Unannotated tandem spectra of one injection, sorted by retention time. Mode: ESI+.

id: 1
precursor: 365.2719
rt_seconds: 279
mz: [110.0356, 129.0899, 131.0678, 184.0860, 197.0193, 201.1123, 207.0559, 219.0336, 240.2352, 248.1044, 256.1068, 257.9860, 277.0943, 291.1479, 307.2178, 309.8931, 328.1288, 332.9009, 334.7960, 336.7968, 347.2780, 349.2009, 352.8942, 355.8930, 360.2523, 365.2753]
intensity: [17, 24, 17, 12, 11, 14, 22, 11, 40, 15, 18, 14, 11, 17, 6, 9, 8, 14, 13, 4, 22, 21, 17, 17, 13, 100]

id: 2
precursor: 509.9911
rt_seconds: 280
mz: [95.0104, 103.0736, 104.0785, 117.0969, 129.0915, 133.0835, 147.1008, 205.1456, 209.1463, 209.9807, 236.1576, 239.1463, 248.8979, 283.1685, 328.8629, 334.8714, 363.1796, 363.8388, 376.7138, 378.0320, 393.8213, 405.8790, 417.2249, 420.8734, 426.8198, 433.2444, 433.9369, 447.2755, 448.9598, 453.8259, 455.3401, 476.3876, 486.6515, 498.4926, 507.4967, 507.9896]
intensity: [13, 35, 12, 30, 16, 29, 22, 26, 16, 13, 32, 13, 13, 16, 13, 14, 13, 13, 13, 13, 17, 19, 13, 14, 13, 15, 20, 18, 15, 14, 13, 15, 15, 75, 100, 23]

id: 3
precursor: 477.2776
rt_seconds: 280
mz: [89.0595, 103.0760, 133.0831, 175.1320, 188.0866, 192.0412, 202.1062, 209.1338, 229.1001, 240.1292, 240.2334, 251.0847, 255.8368, 257.1234, 261.1412, 280.2696, 290.8926, 297.6743, 303.0048, 309.9810, 310.9088, 323.1990, 341.8989, 373.9532, 387.8994, 394.9585, 410.8452, 416.1339, 417.2393, 426.8291, 429.8365, 441.1624, 443.2332, 448.3187, 458.0141, 475.3293]
intensity: [39, 100, 37, 36, 35, 39, 33, 29, 41, 49, 34, 38, 62, 29, 37, 32, 48, 36, 36, 30, 42, 31, 52, 57, 30, 38, 36, 53, 35, 68, 34, 40, 41, 48, 40, 30]

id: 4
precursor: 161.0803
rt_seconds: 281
mz: [84.9605, 108.9600, 117.0411, 120.9818, 131.9787, 138.0232, 143.9939, 147.0209, 152.0787, 161.0842]
intensity: [41, 18, 3, 26, 35, 17, 28, 16, 100, 8]

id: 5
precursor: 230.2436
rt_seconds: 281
mz: [121.0247, 193.0801, 196.1665, 199.0138, 202.9392, 206.0364, 212.2351, 230.2460]
intensity: [10, 5, 3, 7, 9, 8, 7, 100]

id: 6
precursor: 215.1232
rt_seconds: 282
mz: [105.0554, 123.0619, 172.9595, 176.9310, 177.1935, 197.9819]
intensity: [100, 20, 17, 39, 10, 6]

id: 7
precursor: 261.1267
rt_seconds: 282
mz: [199.0644, 222.8874, 250.9223, 261.1302]
intensity: [9, 6, 8, 100]

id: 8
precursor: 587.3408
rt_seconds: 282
mz: [83.0194, 89.0622, 103.0777, 117.0917, 132.1109, 133.0862, 134.0889, 145.1022, 147.1014, 153.1096, 161.1174, 175.1829, 177.1124, 189.0340, 201.1016, 221.1401, 235.1507, 259.0809, 322.1581, 354.8911, 362.8101, 363.2160, 371.8725, 373.2259, 387.2418, 452.0027, 467.9500, 476.8334, 477.2604, 501.7198, 517.0016, 530.0120, 571.5487, 584.3347, 584.8618, 585.3815]
intensity: [20, 23, 57, 49, 27, 70, 23, 33, 100, 25, 49, 24, 33, 22, 21, 45, 27, 21, 30, 27, 22, 34, 23, 30, 25, 25, 32, 21, 25, 28, 33, 23, 25, 52, 85, 20]

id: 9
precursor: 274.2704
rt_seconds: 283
mz: [83.0224, 142.0858, 175.1154, 183.1723, 215.0159, 247.0306, 247.1232, 248.0872, 251.0968, 256.2581, 257.9736, 274.2716]
intensity: [11, 14, 8, 8, 5, 11, 4, 5, 8, 7, 8, 100]

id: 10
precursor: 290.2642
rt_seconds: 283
mz: [123.0742, 123.1145, 157.0807, 167.9923, 179.1363, 210.2218, 216.1210, 222.7571, 223.9176, 224.2349, 228.2256, 242.2439, 242.2811, 243.2452, 248.9462, 248.9999, 254.2436, 267.9755, 269.9175, 271.1640, 272.2594, 272.8828, 273.2123, 279.9255, 280.9429, 287.9279, 288.2817, 290.2675]
intensity: [3, 2, 3, 2, 2, 2, 2, 1, 2, 2, 2, 13, 2, 3, 1, 4, 2, 2, 6, 2, 2, 2, 2, 4, 4, 2, 3, 100]

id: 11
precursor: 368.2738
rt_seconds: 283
mz: [133.1032, 151.0677, 172.1105, 215.1776, 224.0275, 226.1397, 238.1425, 245.1309, 246.2207, 248.9562, 252.0857, 265.2423, 269.1945, 277.2458, 280.0926, 286.8595, 289.9269, 295.1388, 299.9023, 303.1877, 307.2294, 321.0179, 329.0814, 329.8893, 335.1096, 335.1501, 343.2398, 349.9126, 350.2668, 352.1617, 357.8727, 358.0173, 358.9380, 363.2042]
intensity: [12, 11, 9, 8, 8, 3, 9, 5, 8, 9, 2, 7, 9, 9, 2, 9, 8, 11, 15, 12, 11, 7, 5, 3, 6, 9, 9, 11, 100, 9, 10, 8, 9, 9]

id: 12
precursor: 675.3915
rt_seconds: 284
mz: [89.0606, 103.0741, 129.0899, 133.0879, 147.0978, 173.1161, 177.1068, 211.0142, 237.1703, 272.9967, 281.1972, 283.1991, 290.2020, 323.2054, 361.8254, 367.2296, 379.1876, 444.8055, 451.2487, 470.9382, 472.3094, 472.7614, 484.9797, 493.5435, 540.7500, 559.9671, 605.3480, 611.1602, 612.6962, 616.2544, 671.0195, 672.3817, 672.6483, 672.9249, 673.4289, 675.4006]
intensity: [8, 8, 6, 20, 11, 6, 14, 9, 8, 7, 9, 9, 6, 6, 9, 9, 6, 8, 7, 6, 13, 6, 9, 6, 8, 11, 6, 7, 9, 6, 7, 11, 7, 9, 12, 100]

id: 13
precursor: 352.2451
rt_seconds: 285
mz: [113.0588, 166.0616, 171.0840, 184.0606, 196.1435, 205.9086, 255.8414, 257.1490, 273.0989, 274.8814, 308.9032, 310.0357, 314.8741, 321.8987, 328.1611, 352.2500]
intensity: [3, 4, 4, 14, 4, 2, 2, 5, 2, 3, 2, 5, 2, 3, 4, 100]

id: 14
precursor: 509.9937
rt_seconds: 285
mz: [103.0767, 133.0818, 147.1024, 151.0817, 161.0974, 162.1075, 173.1163, 174.0999, 177.1053, 184.1150, 228.1446, 286.1829, 287.2106, 319.9297, 323.2016, 358.9001, 359.2034, 392.3237, 396.8282, 435.3690, 453.4982, 456.2160, 459.2251, 465.2767, 466.1695, 475.0542, 477.2600, 480.4778, 485.9160, 489.4916, 498.4948, 498.9853, 507.4949, 507.9413, 508.2640, 508.3524]
intensity: [43, 21, 30, 37, 27, 26, 21, 29, 49, 22, 29, 20, 20, 21, 27, 25, 28, 19, 19, 23, 30, 32, 22, 26, 21, 20, 22, 22, 28, 33, 64, 29, 100, 35, 42, 21]

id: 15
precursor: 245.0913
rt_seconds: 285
mz: [97.9518, 192.9737, 241.9326]
intensity: [23, 100, 40]

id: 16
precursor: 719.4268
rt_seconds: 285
mz: [131.1088, 168.1408, 177.0554, 187.1151, 220.1254, 263.1881, 276.2062, 295.9784, 313.1492, 315.1604, 368.3164, 370.1360, 416.2584, 422.2012, 429.2737, 434.3389, 496.8664, 524.7548, 535.3025, 547.7740, 565.3458, 571.3015, 575.7844, 576.6634, 578.9537, 638.4004, 641.3677, 659.7625, 677.3678, 700.4441, 701.0021, 701.4108, 716.9583, 717.4502, 717.9231, 719.4305]
intensity: [18, 20, 20, 25, 17, 16, 18, 21, 26, 14, 16, 12, 14, 15, 17, 12, 19, 12, 19, 12, 10, 17, 22, 14, 11, 17, 14, 11, 13, 17, 11, 20, 36, 33, 14, 100]

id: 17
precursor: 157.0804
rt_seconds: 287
mz: [102.9671, 120.9788, 142.9837, 157.0822]
intensity: [5, 7, 12, 100]

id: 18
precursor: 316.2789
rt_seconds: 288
mz: [85.0937, 93.0675, 109.0989, 111.1166, 114.1337, 129.0687, 183.0080, 184.2026, 189.1286, 197.1880, 199.0760, 201.8868, 214.2141, 215.2189, 218.0898, 224.9341, 235.2445, 237.0179, 241.9404, 248.2339, 250.2500, 250.3060, 251.2540, 252.3034, 260.2381, 261.2365, 262.2465, 263.2364, 278.2500, 279.9093, 280.2632, 281.2648, 282.2596, 298.2733, 299.2731, 316.2834]
intensity: [2, 2, 3, 2, 2, 2, 1, 1, 2, 3, 2, 1, 6, 2, 1, 2, 3, 2, 2, 3, 27, 4, 8, 1, 5, 1, 3, 5, 5, 1, 100, 22, 3, 27, 9, 26]

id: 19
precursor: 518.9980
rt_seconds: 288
mz: [121.1064, 131.0727, 175.1456, 228.1238, 241.0748, 247.9265, 250.9167, 259.0451, 301.9223, 321.9481, 328.1398, 337.9928, 339.9361, 342.8925, 381.3805, 382.7863, 386.9829, 394.7872, 405.1714, 406.9806, 409.8651, 421.8305, 426.6567, 430.2151, 432.9694, 454.9172, 457.8191, 459.8211, 473.7564, 498.4980, 507.4584, 507.5038, 509.9978, 516.7874, 517.2430, 517.3380]
intensity: [30, 20, 15, 13, 14, 13, 15, 13, 13, 22, 14, 29, 15, 13, 15, 21, 15, 25, 13, 15, 21, 19, 19, 20, 29, 16, 16, 16, 14, 34, 17, 100, 26, 16, 13, 20]

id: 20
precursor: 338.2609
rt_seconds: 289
mz: [83.0838, 99.0764, 191.0589, 246.1228, 250.1133, 258.8939, 264.9142, 298.2697, 303.1603, 311.1771, 312.2310, 328.9251, 338.2658]
intensity: [3, 2, 3, 3, 1, 1, 1, 2, 3, 3, 1, 2, 100]

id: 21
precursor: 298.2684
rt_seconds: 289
mz: [130.9997, 153.0804, 161.0103, 162.1948, 204.9442, 223.2216, 238.2550, 251.0836, 252.9189, 253.2009, 260.9148, 262.2500, 264.2374, 266.9448, 278.2838, 278.9547, 280.2629, 280.9122, 281.2511, 281.2712, 282.2716, 283.1817, 283.2150]
intensity: [5, 18, 4, 3, 13, 10, 5, 14, 8, 5, 17, 9, 18, 15, 11, 13, 100, 3, 24, 28, 9, 10, 8]

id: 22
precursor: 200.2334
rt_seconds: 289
mz: [157.9547, 159.9722, 177.9566]
intensity: [100, 32, 30]

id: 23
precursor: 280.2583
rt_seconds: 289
mz: [105.0695, 182.9171, 189.0432, 215.0578, 233.2623, 234.0806, 238.1257, 243.8902, 248.2395, 250.2619, 251.2410, 260.2328, 260.8233, 261.9118, 262.2481, 263.9087, 269.9173, 276.0916, 280.2610]
intensity: [4, 7, 6, 5, 6, 6, 6, 6, 11, 11, 6, 10, 4, 7, 6, 7, 10, 6, 100]

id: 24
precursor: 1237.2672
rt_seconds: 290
mz: [117.0663, 136.0031, 175.1336, 219.1040, 261.2365, 279.2508, 280.2620, 281.2437, 281.2670, 298.2702, 298.7849, 313.2057, 316.2841, 317.2891, 317.3300, 321.1458, 338.2668, 339.2791, 603.1125, 731.7212, 737.4058, 753.6603, 785.4303, 817.9473, 885.2672, 908.5917, 921.9970, 942.1916, 978.7662, 1001.0225, 1003.5347, 1008.0390, 1051.8229, 1068.4967, 1112.9895, 1173.9379]
intensity: [4, 3, 5, 4, 3, 5, 28, 9, 4, 11, 4, 7, 100, 30, 4, 3, 5, 6, 3, 3, 3, 4, 3, 4, 5, 5, 6, 4, 5, 4, 4, 4, 4, 3, 5, 4]

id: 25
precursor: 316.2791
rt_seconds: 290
mz: [84.0825, 95.0831, 108.0836, 109.0967, 183.1801, 197.1910, 214.2139, 216.0322, 234.2290, 235.2440, 236.2444, 247.1071, 250.2511, 251.2557, 260.2378, 261.2420, 262.2473, 263.2355, 264.2382, 278.2455, 280.2624, 281.2671, 282.2464, 282.2750, 298.2726, 299.2760, 302.8998, 316.2814]
intensity: [1, 2, 1, 2, 1, 5, 5, 1, 1, 2, 1, 1, 13, 2, 2, 1, 1, 4, 2, 4, 100, 16, 1, 3, 31, 8, 1, 16]

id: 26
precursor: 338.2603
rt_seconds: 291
mz: [130.1025, 194.0706, 197.0256, 222.1901, 233.1151, 234.0737, 254.9706, 272.1599, 274.8845, 284.1236, 288.1122, 291.9053, 299.0882, 303.0943, 311.8876, 312.0134, 318.8946, 320.9889, 330.8556, 336.1422]
intensity: [100, 53, 43, 49, 50, 39, 32, 37, 43, 46, 58, 75, 44, 58, 60, 37, 61, 56, 50, 18]

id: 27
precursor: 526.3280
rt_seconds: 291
mz: [89.0572, 89.0925, 90.0617, 103.0737, 115.9553, 117.0906, 133.0845, 147.1005, 161.1122, 175.1344, 178.1087, 189.1518, 209.1287, 216.1326, 260.1537, 315.8422, 347.2031, 351.7155, 381.3777, 423.9681, 452.3215, 459.4687, 479.2959, 484.8000, 489.3421, 518.0291]
intensity: [78, 35, 32, 71, 32, 98, 100, 88, 73, 29, 28, 28, 41, 30, 33, 48, 54, 33, 43, 47, 35, 32, 65, 33, 29, 33]

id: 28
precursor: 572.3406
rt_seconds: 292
mz: [89.0612, 103.0762, 117.0892, 133.0876, 147.1096, 170.0884, 177.1070, 189.1145, 191.0904, 219.1601, 235.1496, 241.1367, 241.9088, 245.1537, 249.1813, 261.1064, 275.1781, 293.9072, 387.2308, 392.8119, 394.8162, 399.3488, 417.2473, 419.1416, 424.8750, 449.2820, 459.3339, 463.2961, 469.3141, 489.2966, 518.9386, 535.3266, 569.3395, 569.8615, 570.3676, 572.3441]
intensity: [7, 5, 9, 8, 5, 3, 7, 3, 4, 3, 4, 4, 4, 4, 6, 3, 5, 4, 4, 4, 3, 3, 3, 4, 3, 4, 5, 4, 4, 4, 4, 3, 9, 8, 7, 100]

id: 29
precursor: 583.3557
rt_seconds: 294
mz: [87.0426, 87.0780, 89.0575, 99.9857, 103.0747, 104.0771, 121.0742, 121.1155, 133.0857, 143.1030, 147.1032, 161.1140, 177.1133, 199.0988, 219.1499, 221.1351, 239.1335, 241.1388, 244.1451, 294.6957, 300.2408, 311.1994, 333.8504, 349.8629, 428.9048, 440.3060, 467.8503, 486.3341, 515.7935, 537.2983, 556.3204, 566.9720, 577.8235, 580.3463, 580.6567, 581.8287]
intensity: [19, 21, 24, 22, 98, 29, 18, 27, 63, 20, 100, 37, 42, 29, 20, 29, 16, 17, 25, 19, 18, 18, 18, 24, 22, 19, 17, 20, 20, 36, 24, 17, 21, 48, 29, 23]

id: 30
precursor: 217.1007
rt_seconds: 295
mz: [120.9767, 157.0819, 158.0834, 158.9938, 182.9938, 203.0611, 217.1033]
intensity: [8, 4, 8, 12, 6, 5, 100]

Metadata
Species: Homo sapiens
Mass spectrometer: maXis
Preparation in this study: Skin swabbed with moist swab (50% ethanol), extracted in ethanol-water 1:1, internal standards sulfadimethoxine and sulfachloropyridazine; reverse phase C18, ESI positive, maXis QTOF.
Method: C18 reverse phase, ESI positive, maXis
Clinical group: healthy
Extract: ethanol-water 1:1
Material: facial skin swab
Study: Shiseido skin samples
Tags: skin, beauty products
Repository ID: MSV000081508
